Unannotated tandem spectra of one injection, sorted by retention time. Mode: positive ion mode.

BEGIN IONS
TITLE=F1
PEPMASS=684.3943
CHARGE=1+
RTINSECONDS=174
114.0914 23
539.2846 28
609.3636 23
634.3561 318
635.3583 83
652.3677 999
653.3708 213
END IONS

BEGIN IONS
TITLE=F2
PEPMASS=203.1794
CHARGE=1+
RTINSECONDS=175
67.0547 72
69.0705 79
81.0703 334
84.9600 149
93.0702 141
95.0858 543
105.0700 232
107.0857 292
109.1013 365
119.0856 275
121.1013 221
123.1170 86
133.1011 310
147.1166 740
148.1200 68
161.1323 215
175.1475 96
203.1792 999
END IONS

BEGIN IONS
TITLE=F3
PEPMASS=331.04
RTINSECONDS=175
114.0914 132
271.0230 144
299.0182 999
300.0226 103
315.0129 67
316.0208 517
317.0237 51
331.0444 571
END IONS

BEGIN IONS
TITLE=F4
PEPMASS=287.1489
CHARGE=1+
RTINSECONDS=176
55.0549 188
67.0547 150
69.0341 88
79.0545 26
81.0703 127
83.0860 311
93.0700 35
95.0857 21
97.1015 999
98.1043 24
107.0859 190
109.1015 29
125.0962 851
135.0801 40
147.1164 22
163.0378 29
171.1024 28
189.1121 206
END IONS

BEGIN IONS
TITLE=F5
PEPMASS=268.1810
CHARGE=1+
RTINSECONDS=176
64.0533 31
74.0969 999
175.1227 133
195.0914 456
196.0950 38
268.1803 148
END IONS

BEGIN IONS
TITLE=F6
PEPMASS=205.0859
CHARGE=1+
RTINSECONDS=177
103.0545 21
115.0544 88
117.0700 418
118.0733 28
145.0647 999
146.0681 67
155.0602 169
161.0595 60
173.0596 594
174.0629 45
190.0623 135
205.0857 68
END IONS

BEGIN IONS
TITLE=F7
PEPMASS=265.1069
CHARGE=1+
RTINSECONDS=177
117.0701 129
131.0856 39
145.0647 540
146.0682 21
155.0602 47
159.0803 52
167.0700 20
173.0596 999
174.0626 100
175.0746 23
187.0749 64
190.0623 220
203.0702 135
205.0857 317
217.0857 500
218.0907 63
END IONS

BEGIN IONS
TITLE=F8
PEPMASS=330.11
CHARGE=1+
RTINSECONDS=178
269.0804 191
270.0840 24
285.0752 77
286.0794 28
287.0904 20
297.0748 20
299.0185 35
300.0623 42
301.0702 21
313.0703 338
314.0765 262
315.0857 999
316.0231 20
316.0893 108
330.1053 592
END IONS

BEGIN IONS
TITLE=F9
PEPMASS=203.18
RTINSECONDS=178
69.0705 63
81.0703 211
84.9602 100
93.0701 112
95.0858 484
105.0701 236
107.0857 318
109.1013 359
117.0700 73
119.0855 249
121.1013 227
123.1169 111
133.1011 291
145.0649 109
147.1166 602
161.1324 203
175.1480 94
203.1792 999
END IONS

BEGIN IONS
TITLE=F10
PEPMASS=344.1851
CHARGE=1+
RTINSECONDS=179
98.0966 181
109.1015 58
114.0914 999
115.0949 84
132.1015 63
176.0702 243
188.0702 484
216.1010 51
218.0808 294
228.1591 177
229.1622 46
245.1855 70
266.1170 170
308.1639 403
309.1668 63
326.1747 390
327.1759 50
344.1853 403
END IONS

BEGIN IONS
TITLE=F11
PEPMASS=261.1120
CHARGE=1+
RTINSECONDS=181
64.0635 243
105.0703 42
107.0857 40
131.0855 68
141.0698 71
159.0805 101
159.1172 38
169.0647 77
170.0723 74
175.0747 40
186.0674 121
189.0906 413
190.0946 78
201.0906 999
201.1635 78
202.0943 102
219.1010 500
243.2094 38
END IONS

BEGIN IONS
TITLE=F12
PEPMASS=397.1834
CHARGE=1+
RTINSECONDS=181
114.0914 47
193.1194 8
209.1643 8
228.1587 7
245.0628 333
246.0663 16
397.1828 999
END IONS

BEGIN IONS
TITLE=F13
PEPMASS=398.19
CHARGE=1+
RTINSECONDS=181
63.9980 57
114.0914 49
193.1199 26
245.0628 940
246.0662 145
398.1861 999
END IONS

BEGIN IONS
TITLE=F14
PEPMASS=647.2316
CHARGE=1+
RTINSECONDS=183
95.0106 108
113.0208 50
131.0489 26
137.0596 29
138.0286 55
141.0523 77
163.0746 68
189.0905 21
199.0575 84
202.0596 297
227.0522 194
243.0475 60
245.0626 999
246.0862 358
247.0914 22
395.1473 182
425.1551 57
647.2317 243
END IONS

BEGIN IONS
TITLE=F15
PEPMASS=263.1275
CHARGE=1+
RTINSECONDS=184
128.0618 39
143.0854 311
144.0891 32
171.0802 501
172.0841 50
174.0309 26
175.0751 999
176.0789 87
177.0908 134
188.0831 31
202.0940 30
203.1064 177
248.0311 140
END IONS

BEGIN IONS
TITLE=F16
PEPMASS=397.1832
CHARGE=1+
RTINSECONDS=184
114.0914 19
245.0626 373
246.0652 22
397.1828 999
END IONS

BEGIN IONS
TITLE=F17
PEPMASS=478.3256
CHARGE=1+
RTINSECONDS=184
53.9572 6
71.9426 6
79.9901 7
83.9025 8
114.0916 10
347.2292 12
363.7950 8
380.2541 9
406.7439 8
419.2002 12
478.3244 999
END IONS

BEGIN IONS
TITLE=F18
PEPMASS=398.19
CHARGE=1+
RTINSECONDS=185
64.9999 32
114.0913 64
245.0628 999
246.0661 175
398.1862 963
END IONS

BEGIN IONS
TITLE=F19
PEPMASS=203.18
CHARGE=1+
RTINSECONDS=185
69.0704 78
81.0703 290
84.9602 132
93.0703 127
95.0858 431
105.0701 281
107.0857 269
109.1013 318
119.0856 278
121.1013 208
123.1167 81
133.1010 335
143.0854 119
147.1165 702
161.1323 248
171.0801 132
175.1480 111
203.1792 999
END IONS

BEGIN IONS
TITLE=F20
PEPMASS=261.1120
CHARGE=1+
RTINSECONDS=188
81.0701 51
107.0854 53
119.0857 49
131.0853 92
133.1014 48
145.1008 75
159.0800 86
159.1169 86
169.0643 67
174.0674 194
175.0750 623
186.0675 77
189.0905 417
201.0905 999
201.1631 82
202.0941 65
217.0854 513
219.1012 488
END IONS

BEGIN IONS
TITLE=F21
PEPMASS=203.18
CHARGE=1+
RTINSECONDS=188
69.0703 81
81.0703 263
84.9601 150
93.0702 141
95.0858 565
105.0700 274
107.0856 337
109.1013 352
119.0855 271
121.1012 194
123.1167 107
133.1010 365
143.0853 85
147.1166 665
161.1322 232
171.0798 66
175.1478 120
203.1792 999
END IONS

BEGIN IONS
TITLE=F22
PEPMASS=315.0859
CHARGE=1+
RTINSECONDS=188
153.0180 25
229.0856 16
272.0660 11
300.0622 373
301.0654 36
315.0856 999
END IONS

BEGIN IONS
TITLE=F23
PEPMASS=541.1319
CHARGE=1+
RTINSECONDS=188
114.0913 32
227.0524 110
336.0599 75
337.0674 999
338.0699 73
541.1280 112
END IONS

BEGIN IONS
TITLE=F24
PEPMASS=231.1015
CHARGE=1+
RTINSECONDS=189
114.0912 127
128.0618 107
129.0699 142
141.0697 465
143.0854 609
145.0645 134
157.0650 166
169.0643 445
171.0801 993
172.0509 110
173.0594 666
173.0957 127
185.0589 172
185.1324 130
187.0750 408
199.0750 999
201.0908 707
231.1012 131
END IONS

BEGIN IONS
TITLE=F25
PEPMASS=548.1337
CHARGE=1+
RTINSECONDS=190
71.9726 59
90.9669 56
114.0916 203
254.3175 55
256.9626 61
285.7671 63
415.0938 131
474.2926 65
476.9263 74
548.1334 999
END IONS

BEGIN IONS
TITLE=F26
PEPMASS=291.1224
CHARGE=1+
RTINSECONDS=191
143.0853 86
157.0648 58
159.0801 208
161.0954 81
170.0724 154
171.0799 118
187.0749 262
189.0908 145
198.0673 97
199.0748 81
204.0782 89
216.0776 242
221.1167 37
231.1012 670
232.1045 98
249.1117 999
250.1151 104
291.1220 344
END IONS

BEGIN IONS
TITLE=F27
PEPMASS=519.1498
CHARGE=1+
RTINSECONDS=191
114.0914 233
209.1654 21
227.1751 21
228.1590 50
300.0615 23
315.0857 999
316.0897 120
END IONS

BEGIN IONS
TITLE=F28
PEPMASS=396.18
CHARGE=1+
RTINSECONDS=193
57.0705 21
96.0811 30
98.0966 999
99.0999 98
182.1537 148
183.1572 29
311.1167 418
312.1194 125
313.1137 27
END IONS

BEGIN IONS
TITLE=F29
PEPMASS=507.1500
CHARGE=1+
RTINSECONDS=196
329.0643 73
330.0727 138
345.0964 999
346.0994 123
END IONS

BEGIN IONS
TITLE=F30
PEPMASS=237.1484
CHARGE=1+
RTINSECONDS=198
55.9351 96
81.0704 97
83.0496 131
93.0702 81
95.0858 79
107.0857 110
109.1013 132
111.0442 999
112.0476 68
119.0856 198
121.1012 367
133.1011 86
159.1167 248
177.1273 96
179.1063 82
183.9118 102
213.9224 148
219.1377 109
END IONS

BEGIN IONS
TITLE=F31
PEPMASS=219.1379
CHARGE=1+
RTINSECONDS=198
81.0703 94
105.0701 154
107.0857 90
119.0856 157
121.1012 118
131.0854 131
133.1010 83
145.1010 153
157.1010 208
159.1166 999
160.1201 98
161.0958 170
161.1322 77
173.1322 196
183.1165 114
201.1272 118
201.1634 186
219.1378 365
END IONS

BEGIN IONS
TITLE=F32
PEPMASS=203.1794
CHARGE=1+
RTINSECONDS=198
67.0548 65
69.0704 146
81.0703 221
83.0858 60
93.0702 99
95.0858 510
105.0700 507
107.0857 249
109.1013 439
119.0855 404
121.1011 233
123.1169 115
133.1010 476
135.1167 63
147.1166 872
161.1322 304
175.1479 113
203.1792 999
END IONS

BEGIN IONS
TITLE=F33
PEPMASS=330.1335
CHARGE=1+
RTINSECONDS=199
121.0648 132
136.0756 71
163.0388 47
178.0496 107
298.1070 999
299.1102 106
END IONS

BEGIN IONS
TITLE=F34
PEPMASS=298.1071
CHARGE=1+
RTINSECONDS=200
91.0543 29
93.0702 64
121.0648 999
122.0682 52
136.0755 238
163.0387 254
178.0496 659
179.0532 32
181.0490 33
195.0280 22
298.1069 618
END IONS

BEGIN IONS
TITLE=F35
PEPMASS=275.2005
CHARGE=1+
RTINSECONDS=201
55.0549 188
67.0547 257
79.0546 261
81.0702 350
91.0545 381
93.0701 369
95.0857 274
105.0700 669
107.0856 389
119.0855 703
121.1011 227
131.0856 224
133.1010 999
145.1010 238
147.1167 519
159.1163 202
163.1113 212
275.2000 802
END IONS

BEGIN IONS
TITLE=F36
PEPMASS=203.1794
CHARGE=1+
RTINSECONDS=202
67.0547 39
69.0704 69
81.0703 319
93.0701 114
95.0858 554
105.0700 244
107.0856 316
109.1013 302
119.0855 212
121.1011 192
123.1167 68
133.1010 261
135.1166 47
147.1165 637
148.1196 55
161.1322 200
175.1477 97
203.1791 999
END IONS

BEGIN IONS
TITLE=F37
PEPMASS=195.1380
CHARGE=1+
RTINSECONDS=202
61.0111 240
67.0548 463
79.0546 300
81.0703 999
90.9480 470
91.0546 322
93.0702 696
95.0858 439
105.9170 280
107.0857 331
118.9246 478
133.1009 527
135.1166 706
136.9350 277
149.1322 369
159.1161 262
166.9952 227
195.1377 270
END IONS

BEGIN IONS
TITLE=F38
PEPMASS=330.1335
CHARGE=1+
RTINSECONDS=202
64.0702 130
121.0649 119
136.0756 60
163.0386 48
178.0497 128
298.1070 999
299.1104 86
316.0578 38
END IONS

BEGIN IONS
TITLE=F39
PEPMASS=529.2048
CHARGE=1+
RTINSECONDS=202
114.0915 79
115.9297 34
140.9143 33
421.1254 119
423.1410 36
424.1490 224
425.1562 183
435.1403 42
436.1476 350
439.1354 533
440.1395 49
453.1526 193
454.1004 53
454.1594 999
455.1626 157
467.1722 35
483.4984 35
529.2038 569
END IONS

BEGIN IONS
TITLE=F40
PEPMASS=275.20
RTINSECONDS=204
55.0547 221
67.0546 231
69.0702 204
79.0544 274
81.0703 368
91.0543 361
93.0700 294
95.0857 454
105.0700 598
107.0858 389
119.0856 769
121.1010 308
131.0851 312
133.1008 999
145.1003 361
147.1163 653
159.1163 356
275.1997 863
END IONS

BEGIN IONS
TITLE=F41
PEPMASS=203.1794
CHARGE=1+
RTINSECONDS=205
69.0704 94
81.0703 251
84.9601 101
91.0543 50
93.0701 124
95.0857 575
105.0700 251
107.0856 313
109.1012 364
119.0855 300
121.1011 225
123.1167 128
133.1009 329
147.1165 743
148.1200 54
161.1322 209
175.1478 103
203.1791 999
END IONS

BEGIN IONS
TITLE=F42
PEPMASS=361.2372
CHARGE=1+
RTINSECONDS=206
81.0702 67
95.0857 62
105.0699 83
107.0857 69
109.1011 88
114.0914 94
145.1010 84
147.1167 131
159.1165 93
161.1324 80
173.1321 199
199.1477 200
213.1642 60
227.1787 51
255.2103 999
256.2137 151
283.2041 81
301.2158 138
END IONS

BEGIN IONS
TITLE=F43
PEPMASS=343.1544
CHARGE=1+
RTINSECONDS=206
131.0490 120
133.0644 121
135.0802 125
137.0594 179
161.0594 999
163.0749 247
175.0751 399
233.0957 124
237.0902 107
261.0900 172
265.0852 582
265.1169 87
278.0930 136
284.1032 69
293.1173 374
297.1128 301
311.1273 527
312.1316 57
END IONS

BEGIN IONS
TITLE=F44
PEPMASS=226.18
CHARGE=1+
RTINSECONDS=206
55.0549 246
57.0705 224
67.0547 219
69.0703 377
81.0703 730
83.0859 837
93.0701 296
95.0858 651
97.0649 218
97.1014 526
100.0759 210
107.0856 413
114.0914 188
121.1012 409
163.1478 592
180.1743 999
181.1582 186
226.1796 340
END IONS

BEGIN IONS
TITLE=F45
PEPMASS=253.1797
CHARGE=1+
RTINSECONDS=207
69.0340 80
69.0703 174
81.0702 136
93.0700 155
95.0858 380
97.0648 97
105.0699 88
107.0857 231
109.1012 75
119.0855 88
121.1011 434
133.1006 107
139.1115 999
175.1118 111
175.1480 391
189.1274 83
217.1582 160
235.1687 270
END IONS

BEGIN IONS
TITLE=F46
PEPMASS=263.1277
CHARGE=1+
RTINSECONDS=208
79.0547 31
85.0652 127
105.0700 51
117.0699 53
128.0618 43
131.0855 34
133.0647 20
143.0853 364
147.0801 33
171.0801 479
172.0831 37
175.0751 999
176.0786 85
177.0907 154
203.0701 32
203.1064 173
204.1101 20
263.1279 33
END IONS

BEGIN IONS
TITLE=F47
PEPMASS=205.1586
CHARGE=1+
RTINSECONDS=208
81.0702 425
83.0859 340
93.0701 382
95.0857 870
105.0699 487
107.0854 544
109.1013 272
113.9636 277
119.0855 409
121.1010 999
133.1009 409
135.1165 272
145.1010 833
147.1164 384
159.1169 293
177.1633 276
187.1476 631
205.1584 920
END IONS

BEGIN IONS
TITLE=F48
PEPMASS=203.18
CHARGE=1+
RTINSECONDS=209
69.0704 128
81.0702 299
84.9601 146
93.0702 163
95.0857 587
105.0701 301
107.0856 319
109.1012 435
119.0855 321
121.1010 247
133.1010 392
143.0853 238
146.1041 121
147.1166 784
160.1199 120
161.1323 217
171.0799 241
203.1793 999
END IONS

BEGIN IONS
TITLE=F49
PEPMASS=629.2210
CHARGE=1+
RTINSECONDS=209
111.0884 41
114.0912 62
137.0595 49
245.0639 170
407.1477 67
425.1574 51
574.6559 46
629.2158 999
END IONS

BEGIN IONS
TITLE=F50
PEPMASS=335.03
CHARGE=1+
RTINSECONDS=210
188.0828 38
191.0699 670
192.0733 121
205.0491 199
206.0545 48
215.0695 29
220.0723 79
221.0802 111
225.0307 73
227.0278 63
243.0649 40
251.0463 44
275.0049 29
279.0424 43
281.0385 35
289.0199 133
317.0147 164
335.0255 999
END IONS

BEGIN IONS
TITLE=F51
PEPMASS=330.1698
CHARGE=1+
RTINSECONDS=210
121.1010 66
162.0546 368
174.0545 190
188.0707 64
200.0700 25
202.0857 82
213.0906 26
252.1015 200
254.1173 80
270.1123 38
294.1483 998
295.1505 124
298.1074 33
312.1588 999
313.1616 138
315.0492 26
316.0567 53
330.1698 111
END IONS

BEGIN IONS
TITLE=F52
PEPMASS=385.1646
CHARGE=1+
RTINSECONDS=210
107.0492 113
137.0594 374
151.0753 99
161.0594 722
163.0751 231
205.1007 131
233.0958 306
237.0911 132
261.0905 303
265.0854 572
265.1213 296
278.0931 185
293.1167 519
294.1214 119
297.1119 999
298.1148 99
311.1272 110
325.1431 144
END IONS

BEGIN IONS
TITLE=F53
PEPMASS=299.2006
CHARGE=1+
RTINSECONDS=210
95.0857 82
111.0805 247
147.0801 247
173.0959 213
187.1115 465
189.1264 103
197.0955 134
199.1111 159
201.1266 87
211.1113 407
213.1269 999
214.1310 80
215.1418 88
225.1268 275
227.1422 87
239.1419 105
281.1895 322
299.2000 644
END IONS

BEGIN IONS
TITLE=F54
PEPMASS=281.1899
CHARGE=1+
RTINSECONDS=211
55.0549 63
69.0703 45
83.0859 79
95.0857 69
109.1013 62
147.0803 46
173.0958 105
185.0958 94
187.1114 64
197.0957 127
199.1114 104
211.1114 999
212.1148 115
225.1269 313
238.1347 68
239.1424 129
266.1656 59
281.1895 369
END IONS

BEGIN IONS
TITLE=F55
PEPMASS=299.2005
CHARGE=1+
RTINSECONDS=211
111.0806 220
147.0802 253
173.0959 226
187.1115 471
188.1148 126
189.1279 90
197.0958 146
199.1112 127
211.1115 387
212.1148 122
213.1271 999
214.1305 293
225.1269 280
226.1301 95
239.1422 110
281.1897 259
282.1927 132
299.2001 553
END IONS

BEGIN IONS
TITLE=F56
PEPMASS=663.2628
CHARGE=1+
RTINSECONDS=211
59.0035 38
84.0186 46
95.0110 60
96.0185 48
112.0130 68
113.0213 202
185.0414 311
207.1010 151
231.0982 278
261.0736 80
276.0964 999
277.1031 270
282.9857 47
332.8227 47
409.1466 370
451.1549 43
633.2475 69
663.2638 312
END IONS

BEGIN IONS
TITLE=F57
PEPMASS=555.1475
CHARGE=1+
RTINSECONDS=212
227.0523 77
336.0623 20
350.0752 103
351.0834 999
352.0875 113
555.1456 112
END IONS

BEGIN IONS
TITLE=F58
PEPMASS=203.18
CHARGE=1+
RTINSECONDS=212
64.0803 115
69.0703 86
81.0702 251
84.9600 116
93.0700 132
95.0857 536
105.0699 273
107.0856 294
109.1012 377
119.0854 322
121.1012 209
123.1166 69
133.1010 350
147.1166 669
161.1323 228
175.0746 75
175.1486 101
203.1791 999
END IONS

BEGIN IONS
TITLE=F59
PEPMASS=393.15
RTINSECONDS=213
71.0861 32
81.0342 20
114.0915 75
149.0229 257
150.0260 134
189.0513 125
261.0726 81
275.0894 29
276.0962 999
277.1002 103
393.1502 113
END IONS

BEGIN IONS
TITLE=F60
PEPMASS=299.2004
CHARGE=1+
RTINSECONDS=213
81.0702 76
111.0803 239
121.1011 90
147.0802 224
173.0961 192
185.0955 71
187.1116 397
189.1271 83
199.1103 73
201.1274 84
211.1116 474
213.1270 999
215.1424 74
225.1267 264
227.1424 87
239.1431 97
281.1905 328
299.2002 850
END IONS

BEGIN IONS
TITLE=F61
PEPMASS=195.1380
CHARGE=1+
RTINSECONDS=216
67.0547 520
69.0704 229
79.0546 287
81.0339 248
81.0702 999
83.0495 241
91.0545 392
93.0701 651
95.0857 495
107.0857 535
118.9249 223
133.1009 491
135.0802 292
135.1166 675
149.1322 285
159.1166 265
177.0907 399
195.1372 264
END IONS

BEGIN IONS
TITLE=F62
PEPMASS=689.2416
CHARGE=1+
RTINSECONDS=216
95.0107 183
131.0489 213
141.0517 172
161.0593 79
163.0752 198
184.0497 64
185.0568 381
199.0574 137
227.0518 548
243.0469 153
244.0700 502
245.0614 390
246.0858 999
247.0915 72
261.1112 135
353.1363 74
407.1424 80
689.2480 299
END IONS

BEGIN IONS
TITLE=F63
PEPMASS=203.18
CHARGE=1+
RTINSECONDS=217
67.0547 67
69.0704 92
81.0703 264
84.9602 167
93.0703 129
95.0858 529
105.0700 297
107.0857 271
109.1014 389
119.0855 324
121.1012 235
123.1169 107
133.1011 404
145.1006 72
147.1166 677
161.1323 264
175.1481 104
203.1792 999
END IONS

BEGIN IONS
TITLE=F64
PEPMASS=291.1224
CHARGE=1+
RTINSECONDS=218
131.0853 81
143.0856 65
159.0800 198
161.0957 80
170.0721 171
171.0801 135
187.0749 278
189.0907 128
198.0665 105
199.0741 90
204.0777 123
216.0777 260
217.0838 48
231.1010 699
232.1037 48
249.1116 999
250.1160 97
291.1227 375
END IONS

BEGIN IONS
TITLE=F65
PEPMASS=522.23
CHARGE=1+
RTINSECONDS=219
147.1162 24
216.0799 27
231.1010 243
249.1117 298
291.1220 999
292.1258 108
403.2074 59
461.2115 40
463.2274 368
522.2375 97
END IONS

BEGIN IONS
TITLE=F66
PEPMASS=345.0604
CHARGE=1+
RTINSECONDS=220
285.0382 115
312.0264 31
313.0334 999
314.0376 166
315.0118 120
329.0288 69
329.0640 20
330.0362 894
331.0383 79
345.0596 685
END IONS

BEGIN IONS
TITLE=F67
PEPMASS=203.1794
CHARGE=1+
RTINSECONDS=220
69.0704 105
81.0702 270
84.9600 83
91.0545 56
93.0700 97
95.0857 520
105.0699 302
107.0856 303
109.1012 352
119.0854 306
121.1011 226
123.1167 83
133.1009 323
147.1165 742
148.1196 81
161.1321 253
175.1474 130
203.1790 999
END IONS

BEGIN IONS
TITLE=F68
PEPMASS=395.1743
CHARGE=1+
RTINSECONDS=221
98.0965 999
182.1533 170
311.1162 587
312.1197 54
END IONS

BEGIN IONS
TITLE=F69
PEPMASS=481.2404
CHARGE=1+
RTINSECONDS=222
93.0700 7
203.0528 20
319.1890 7
403.2084 48
421.2186 226
422.2219 41
481.2400 999
END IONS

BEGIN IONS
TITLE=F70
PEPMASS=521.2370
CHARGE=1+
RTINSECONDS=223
131.0853 131
243.0491 16
245.0628 802
299.1613 280
315.0851 78
316.0884 128
317.0913 100
317.1726 24
461.2142 208
462.2132 32
521.2350 999
END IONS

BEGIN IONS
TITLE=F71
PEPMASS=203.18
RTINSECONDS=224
69.0703 93
81.0703 271
84.9601 156
93.0702 102
95.0858 515
105.0700 316
107.0856 330
109.1013 423
119.0856 275
121.1012 252
123.1167 87
133.1010 343
143.0854 66
147.1166 674
160.1206 73
161.1321 222
175.1485 105
203.1791 999
END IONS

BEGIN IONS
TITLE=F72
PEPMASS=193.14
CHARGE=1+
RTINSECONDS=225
72.0448 39
100.0758 77
119.0490 999
120.0522 169
193.1412 126
END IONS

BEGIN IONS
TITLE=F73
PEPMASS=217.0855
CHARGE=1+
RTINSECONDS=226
129.0697 407
131.0853 364
133.1008 69
141.0695 250
143.0851 57
157.0645 633
157.1004 73
159.0801 257
159.1164 88
161.0959 64
169.0643 216
173.0594 106
187.0750 999
188.0785 83
189.0903 70
199.0750 411
199.1478 90
217.0856 584
END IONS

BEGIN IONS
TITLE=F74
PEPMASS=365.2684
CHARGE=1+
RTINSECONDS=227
59.0498 244
81.0703 199
93.0700 221
95.0858 392
97.1015 187
105.0700 197
107.0858 409
109.1012 222
119.0856 332
121.1010 371
133.1009 245
135.1167 336
145.1007 197
147.1165 999
159.1171 167
171.1170 176
185.1332 189
269.2263 279
END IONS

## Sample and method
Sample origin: Euphorbiaceae
Instrument: Q-Exactive Plus
Preparation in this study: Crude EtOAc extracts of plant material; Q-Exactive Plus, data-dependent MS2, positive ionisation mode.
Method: Q-Exactive Plus, ddMS2, positive mode
Setting: New Caledonia
Extract: ethyl acetate
Material: plant crude extract
Project: New Caledonian Euphorbiaceae part1
MassIVE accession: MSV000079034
